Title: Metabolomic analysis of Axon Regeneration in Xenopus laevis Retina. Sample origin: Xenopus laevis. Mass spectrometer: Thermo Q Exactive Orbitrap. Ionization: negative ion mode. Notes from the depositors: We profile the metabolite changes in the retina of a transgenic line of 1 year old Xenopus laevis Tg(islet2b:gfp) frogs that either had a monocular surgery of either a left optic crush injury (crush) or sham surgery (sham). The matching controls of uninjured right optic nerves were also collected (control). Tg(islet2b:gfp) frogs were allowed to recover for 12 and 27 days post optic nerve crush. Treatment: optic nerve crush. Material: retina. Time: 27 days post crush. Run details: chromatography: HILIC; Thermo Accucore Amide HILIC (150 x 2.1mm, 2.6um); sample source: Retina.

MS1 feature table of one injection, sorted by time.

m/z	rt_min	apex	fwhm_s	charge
129.975	6.85	3.9e3	13	-
87.707	6.85	2.0e3	5	-
190.928	6.96	3.0e4	6	-
132.867	6.96	2.8e4	6	-
248.960	6.96	2.8e4	5	-
170.870	6.96	2.4e4	10	-
128.959	6.96	2.2e4	5	-
134.864	6.96	1.8e4	6	-
172.867	6.96	1.7e4	7	-
170.943	6.96	1.6e4	4	-
134.865	6.96	1.3e4	5	-
238.932	6.96	1.1e4	4	-
258.916	6.96	1.0e4	12	-
316.948	6.96	9.5e3	5	-
124.006	6.96	8.6e3	6	-
136.862	6.96	8.2e3	8	-
89.023	6.96	7.8e3	5	-
127.000	6.96	7.5e3	5	-
157.011	6.96	6.7e3	5	-
196.946	6.96	6.5e3	10	-
215.032	6.96	6.0e3	12	-
384.936	6.96	5.1e3	5	-
182.896	6.96	4.9e3	8	-
113.988	6.96	4.9e3	9	-
126.880	6.96	4.9e3	20	-
174.955	6.96	4.7e3	12	-
306.919	6.96	4.5e3	10	-
221.053	6.96	4.5e3	14	-
172.941	6.96	4.3e3	12	-
230.900	6.96	4.1e3	12	-
179.902	6.96	3.4e3	10	-
225.061	6.96	3.1e3	15	-
332.922	6.96	3.1e3	23	-
162.912	6.96	2.8e3	12	-
208.934	6.96	2.8e3	9	-
194.988	6.96	2.8e3	16	-
231.081	6.96	2.8e3	17	-
184.886	6.96	2.7e3	20	-
242.943	6.96	2.6e3	9	-
150.941	6.96	2.5e3	15	-
